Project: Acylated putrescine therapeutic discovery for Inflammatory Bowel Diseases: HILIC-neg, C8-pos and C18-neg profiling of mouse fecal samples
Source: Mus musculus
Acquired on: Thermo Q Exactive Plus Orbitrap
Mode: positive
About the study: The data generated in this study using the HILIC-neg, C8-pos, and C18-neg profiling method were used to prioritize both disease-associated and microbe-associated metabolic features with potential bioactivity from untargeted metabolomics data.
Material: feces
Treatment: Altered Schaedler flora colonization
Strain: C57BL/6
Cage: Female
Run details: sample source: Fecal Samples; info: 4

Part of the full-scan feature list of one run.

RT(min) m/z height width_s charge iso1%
7.49 531.409 2.4e6 4 1 36
7.52 551.425 1.5e6 5 1 41
7.53 574.484 1.2e6 10 1 40
7.54 411.362 1.4e7 4 1 31
7.54 433.344 2.0e6 5 1 35
7.56 623.804 1.6e6 9 3 91
7.56 569.435 1.3e6 3 1 35
7.67 610.578 2.3e6 4 1 42
7.68 756.560 3.7e6 4 1 46
7.70 734.578 4.1e6 4 1 45
7.70 643.820 1.2e6 8 - -
7.71 568.567 6.5e6 5 1 40
7.71 643.151 1.7e6 9 3 107
7.71 368.389 1.4e6 4 1 15
7.72 416.365 1.8e6 4 1 41
7.73 413.378 4.9e7 4 1 32
7.73 435.360 8.0e6 4 1 31
7.73 825.749 1.3e6 3 1 59
7.74 444.420 1.3e6 7 1 40
7.82 636.593 1.4e6 5 1 42
7.84 662.499 1.8e6 9 3 106
7.85 465.392 4.3e6 4 1 28
7.85 460.436 2.0e6 5 1 31
7.85 443.410 1.4e6 5 - -
7.90 679.539 1.1e7 4 1 40
7.90 650.476 1.3e6 5 1 44
7.90 721.586 1.2e6 4 1 46
7.91 711.530 1.3e6 8 1 8
7.92 445.368 1.7e6 5 1 34
7.93 430.381 1.0e7 4 - -
7.93 397.383 7.3e6 3 1 34
7.93 431.387 5.1e6 4 1 26
7.93 576.499 3.4e6 14 1 38
7.93 716.567 2.6e6 4 - -
7.93 580.531 1.4e6 3 1 41
7.93 429.373 6.3e6 4 - -
7.94 738.549 1.5e6 5 1 48
7.94 717.571 1.2e6 3 1 27
7.96 700.492 2.0e6 6 1 44
7.97 681.846 1.8e6 10 3 119
7.98 641.510 2.5e6 4 - -
8.01 556.530 3.4e6 6 1 39
8.02 578.513 3.2e6 5 1 37
8.02 688.492 2.5e6 4 1 41
8.02 730.541 1.9e6 7 1 38
8.03 685.625 3.9e6 4 1 49
8.03 780.554 1.8e6 4 1 53
8.11 236.072 1.1e7 135 - -
8.11 693.555 1.1e7 4 1 41
8.12 638.609 5.4e6 3 1 44
8.12 701.193 1.8e6 9 3 118
8.14 664.492 2.1e6 5 1 40
8.16 596.598 1.6e7 3 1 43
8.16 554.479 2.1e6 3 1 39
8.17 852.560 1.7e6 3 1 50
8.17 575.504 1.6e6 4 1 34
8.20 706.539 2.6e6 4 - -
8.22 592.528 4.3e6 4 1 40
8.22 570.546 3.7e6 4 1 42
8.22 756.555 2.6e6 6 1 47
8.22 714.508 1.9e6 6 1 49
8.22 536.166 1.8e6 4 1 49
8.24 720.541 1.5e6 10 - -
8.24 703.576 9.8e6 4 1 43
8.25 720.875 1.8e6 10 3 74
8.25 725.557 1.2e6 4 1 45
8.27 550.629 4.4e6 5 1 43
8.27 702.508 3.9e6 7 1 43
8.27 664.624 2.0e6 5 1 46
8.27 744.554 1.7e6 4 1 48
8.33 782.570 2.3e7 4 1 49
8.33 804.552 1.9e6 4 1 48
8.35 740.222 1.6e6 9 1 16
8.35 806.570 1.2e6 4 1 52
8.36 732.555 4.1e6 7 1 45
8.38 560.502 5.0e6 4 1 39
8.38 538.520 3.5e6 4 1 37
8.38 739.888 1.2e6 10 1 46
8.38 520.509 1.5e6 4 1 36
8.39 740.548 4.7e6 4 1 47
8.40 678.508 1.9e6 5 1 38
8.43 705.591 1.3e6 4 1 47
8.44 720.555 1.5e6 4 1 42
8.45 490.426 7.9e7 4 1 34
8.45 473.399 2.2e7 4 1 35
8.45 495.381 4.8e6 4 1 35
8.45 511.355 1.3e6 4 1 36
8.45 504.442 1.1e7 4 1 34
8.46 531.453 3.4e6 4 1 29
8.48 806.570 2.3e6 3 1 46
8.51 758.570 7.9e7 4 1 47
8.51 666.640 3.9e6 4 1 48
8.51 848.539 1.4e6 3 1 55
8.52 716.523 1.3e7 4 1 43
8.52 780.552 9.3e6 3 1 46
8.53 738.505 1.3e6 4 1 40
8.53 804.552 2.5e6 3 1 50
8.54 782.570 2.0e7 4 1 50
8.57 653.455 1.5e6 4 1 44
8.57 632.526 9.4e6 4 1 42
8.57 646.541 1.3e6 4 1 44
8.58 637.481 1.3e7 4 1 43
8.58 624.630 9.8e6 3 1 46
8.60 746.570 1.8e6 4 1 43
8.66 784.586 3.2e7 5 1 48
8.66 806.567 2.8e6 5 1 50
8.66 742.539 1.2e6 4 1 41
8.67 808.585 2.6e6 6 1 49
8.69 734.570 1.0e7 4 1 44
8.69 692.523 1.3e6 3 1 37
8.76 613.481 4.9e6 5 1 42
8.76 608.526 3.2e6 5 1 37
8.76 772.586 2.6e6 4 1 49
8.82 742.575 3.4e6 4 1 48
8.82 700.528 1.5e6 4 1 49
8.82 760.586 4.0e7 4 1 47
8.82 718.539 1.8e6 4 1 44
8.82 665.533 1.5e6 4 1 39
8.82 766.575 4.3e6 4 1 50
8.82 782.567 4.2e6 3 1 49
8.82 810.601 2.3e6 7 1 54
8.83 744.590 1.4e6 4 1 50
8.83 724.528 3.3e6 4 1 48
8.86 648.556 9.4e6 4 1 42
8.86 634.541 7.6e7 4 1 43
8.86 617.514 2.4e6 4 1 42
8.86 337.273 1.6e6 4 1 22
8.87 639.496 4.9e7 5 1 42
8.87 655.470 4.0e6 5 1 44
8.87 768.578 3.0e6 4 1 51
8.90 579.441 1.4e6 5 1 46
8.93 610.185 5.1e6 3 1 56
8.95 750.544 2.1e6 3 1 45
8.97 786.601 5.3e7 4 1 49
8.97 808.583 5.8e6 3 1 49
8.97 744.555 3.3e6 4 1 47
8.97 360.324 2.3e6 15 - -
8.99 832.583 1.3e6 3 1 54
8.99 768.554 2.8e6 4 1 49
9.00 810.601 1.4e7 4 1 50
9.03 610.541 4.1e7 3 1 41
9.03 615.497 3.9e7 5 1 40
9.03 631.470 3.5e6 5 - -
9.03 575.503 2.1e6 5 - -
9.03 313.274 2.0e6 5 1 25
9.03 337.274 1.2e6 4 1 24
9.03 624.557 5.9e6 4 1 41
9.03 774.602 1.7e6 5 1 43
9.04 632.474 1.4e6 5 1 25
9.11 702.544 4.1e6 4 1 41
9.11 744.591 3.0e6 4 1 45
9.11 593.457 2.5e6 4 1 42
9.11 746.606 2.4e6 5 1 46
9.11 553.460 2.2e6 3 1 38
9.11 615.440 1.3e6 3 - -
9.12 548.504 1.3e7 4 1 36
9.12 562.520 2.5e6 3 1 42
9.12 840.654 3.1e6 3 1 52
9.13 763.570 3.7e6 3 1 52
9.13 762.601 1.8e6 4 1 49
9.13 812.617 7.1e6 4 1 52
9.13 818.672 3.0e6 4 1 50
9.13 758.614 1.6e6 4 1 50
9.15 650.572 4.7e6 4 1 48
9.15 657.486 2.4e6 5 1 42
9.16 636.557 4.4e7 3 1 42
9.16 641.512 2.7e7 5 1 45
9.16 551.503 2.7e6 4 1 41
9.16 601.519 1.4e6 4 1 45
9.17 663.454 6.3e7 4 1 45
9.17 680.481 2.8e7 4 1 46
9.17 721.507 4.8e6 4 1 51
9.17 694.496 1.2e7 4 1 44
9.17 685.436 5.9e6 5 1 46
9.19 587.545 1.9e6 5 - -
9.19 844.688 2.1e6 4 1 58
9.20 586.541 4.8e6 5 - -
9.20 591.496 4.4e6 5 1 42
9.20 866.670 1.8e6 4 1 56
9.24 728.559 1.8e6 5 1 45
9.25 746.570 2.6e6 4 1 47
9.25 693.564 1.7e6 6 1 44
9.26 788.617 1.0e7 4 1 50
9.26 810.599 1.4e6 3 1 47
9.26 752.560 3.0e6 4 1 48
9.31 619.519 1.3e6 4 - -
9.33 617.512 1.5e7 4 1 40
9.33 612.557 1.5e7 3 1 40
9.33 626.572 2.3e6 4 1 43
9.33 633.486 1.5e6 4 1 41
9.33 577.519 1.3e6 5 - -
9.34 832.688 1.6e6 4 1 54
9.34 854.670 2.0e6 4 1 51
9.35 598.463 1.6e6 4 1 46
9.35 603.418 1.2e6 4 1 49
9.35 580.546 1.2e6 3 1 45
9.45 659.502 1.7e6 5 1 47
9.45 643.528 1.7e7 5 1 43
9.45 638.573 1.4e7 4 1 43
9.46 652.588 2.1e6 4 1 45
